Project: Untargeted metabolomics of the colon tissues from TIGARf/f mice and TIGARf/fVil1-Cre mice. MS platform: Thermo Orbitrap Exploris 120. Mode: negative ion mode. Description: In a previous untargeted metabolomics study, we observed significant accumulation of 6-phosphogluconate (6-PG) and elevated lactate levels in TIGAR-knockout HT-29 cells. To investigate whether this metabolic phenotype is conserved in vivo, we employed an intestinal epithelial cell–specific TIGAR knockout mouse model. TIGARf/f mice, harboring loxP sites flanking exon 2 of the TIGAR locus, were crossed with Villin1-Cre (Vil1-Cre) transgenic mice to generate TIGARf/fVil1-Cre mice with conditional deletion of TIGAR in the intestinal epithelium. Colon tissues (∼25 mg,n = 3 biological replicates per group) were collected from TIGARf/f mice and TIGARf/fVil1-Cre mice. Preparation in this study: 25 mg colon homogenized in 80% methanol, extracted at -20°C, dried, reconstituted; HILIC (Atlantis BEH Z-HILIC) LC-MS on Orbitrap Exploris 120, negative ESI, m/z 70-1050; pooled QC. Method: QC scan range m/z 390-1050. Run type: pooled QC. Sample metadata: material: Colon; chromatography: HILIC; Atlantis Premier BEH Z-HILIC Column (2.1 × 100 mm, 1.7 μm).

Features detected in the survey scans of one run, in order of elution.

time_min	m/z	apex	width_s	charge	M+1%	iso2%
5.53	523.9763	2.9e4	3	-	-	-
5.53	441.9719	2.7e4	3	-	-	-
5.53	605.9801	2.2e4	3	-	-	-
5.53	700.9805	2.1e4	3	-	-	-
5.53	849.0123	1.9e4	3	-	-	-
5.53	618.9759	1.8e4	3	-	-	-
5.53	687.9823	1.7e4	3	-	-	-
5.53	782.9813	1.7e4	3	-	-	-
5.53	736.9876	1.6e4	2	-	-	-
5.53	660.9737	1.4e4	12	-	-	-
5.53	864.9845	1.4e4	2	-	-	-
5.53	742.9777	1.3e4	20	-	-	-
5.53	931.0167	1.2e4	2	-	-	-
5.53	769.9848	1.2e4	2	-	-	-
5.55	448.9623	1.2e4	3	-	-	-
5.55	530.9664	1.1e4	3	-	-	-
5.55	612.9714	1.1e4	4	-	-	-
5.56	719.0158	5.7e4	3	1	21	-
5.56	558.0643	5.5e4	3	-	-	-
5.56	978.0502	5.4e4	2	1	29	-
5.56	735.0209	4.2e4	3	-	-	-
5.56	801.0187	3.9e4	3	1	24	-
5.56	748.0160	3.8e4	2	-	-	-
5.56	453.9989	3.4e4	3	-	-	-
5.56	830.0192	3.2e4	3	-	-	-
5.56	475.9812	3.2e4	3	-	-	-
5.56	817.0214	3.0e4	2	-	-	-
5.56	557.9850	3.0e4	3	-	-	-
5.56	639.9870	2.9e4	3	-	-	-
5.56	644.0296	2.8e4	3	-	-	-
5.56	883.0232	2.6e4	3	-	-	-
5.56	912.0218	2.6e4	3	-	-	-
5.56	652.9864	2.3e4	5	-	-	-
5.56	994.0246	2.1e4	2	-	-	-
5.56	721.9883	2.0e4	3	-	-	-
5.56	666.0129	2.0e4	2	-	-	-
5.56	707.9977	2.0e4	3	-	-	-
5.56	790.0006	2.0e4	2	-	-	-
5.56	432.0168	1.9e4	3	-	-	-
5.56	726.0279	1.9e4	2	-	-	-
5.56	570.9836	1.8e4	4	-	-	-
5.56	899.0196	1.8e4	2	-	-	-
5.56	803.9932	1.8e4	3	-	-	-
5.56	580.0466	1.6e4	3	-	-	-
5.56	872.0033	1.5e4	2	-	-	-
5.56	488.9804	1.5e4	3	-	-	-
5.56	694.9728	1.4e4	4	-	-	-
5.56	563.0683	1.4e4	2	-	-	-
5.56	808.0280	1.3e4	2	-	-	-
5.56	890.0322	1.3e4	2	-	-	-
5.56	965.0253	1.3e4	3	-	-	-
5.56	734.9855	1.3e4	10	-	-	-
5.56	546.0189	1.1e4	21	-	-	-
5.57	663.0485	1.4e4	2	-	-	-
5.57	682.9919	1.2e4	4	-	-	-
5.57	600.9892	1.1e4	4	-	-	-
5.58	470.0324	2.6e4	21	1	26	-
5.59	532.9827	1.6e4	8	-	-	-
5.59	1003.9568	1.1e4	10	-	-	-
5.60	508.9644	2.0e4	23	-	-	-
5.60	699.9634	1.7e4	19	-	-	-
5.60	429.9925	1.5e4	21	-	-	-
5.60	593.9982	1.4e4	18	-	-	-
5.60	778.9357	1.3e4	21	-	-	-
5.60	724.9136	1.2e4	15	-	-	-
5.61	715.0385	4.6e4	21	1	23	-
5.61	495.9643	3.4e4	21	-	-	-
5.61	985.0085	2.9e4	19	-	-	-
5.61	794.9672	2.5e4	22	1	24	-
5.61	630.9601	2.3e4	19	-	-	-
5.61	617.9604	1.4e4	18	-	-	-
5.61	798.9555	1.3e4	18	-	-	-
5.61	781.9679	1.3e4	17	-	-	-
5.62	591.0246	3.7e4	20	1	18	-
5.62	662.9459	3.4e4	21	-	-	-
5.62	712.9637	3.1e4	21	-	-	-
5.62	481.9822	1.2e4	22	-	-	-
5.62	696.9327	1.1e4	8	-	-	-
5.63	427.0179	4.5e4	21	-	-	-
5.63	614.9861	3.4e4	19	1	17	-
5.63	593.9423	3.3e4	21	-	-	-
5.63	860.9973	2.6e4	10	1	25	-
5.63	1008.9701	2.2e4	20	-	-	-
5.63	1000.9815	2.1e4	20	1	25	-
5.63	876.9704	2.0e4	9	-	-	-
5.63	905.9790	2.0e4	10	-	-	-
5.63	511.9956	1.9e4	20	-	-	-
5.63	872.9483	1.6e4	20	-	-	-
5.63	426.9611	1.6e4	22	-	-	-
5.63	596.9161	1.3e4	21	-	-	-
5.63	732.9275	1.1e4	21	-	-	-
5.63	1002.9522	1.1e4	10	-	-	-
5.64	509.0214	5.5e4	21	-	-	-
5.64	675.9455	5.0e4	22	-	-	-
5.64	696.9895	4.7e4	16	-	-	-
5.64	823.9766	3.6e4	21	-	-	-
5.64	666.9537	2.7e4	22	-	-	-
5.64	926.9682	2.2e4	21	1	28	-
5.64	411.9906	1.9e4	20	-	-	-
5.64	1024.9424	1.7e4	21	-	-	-
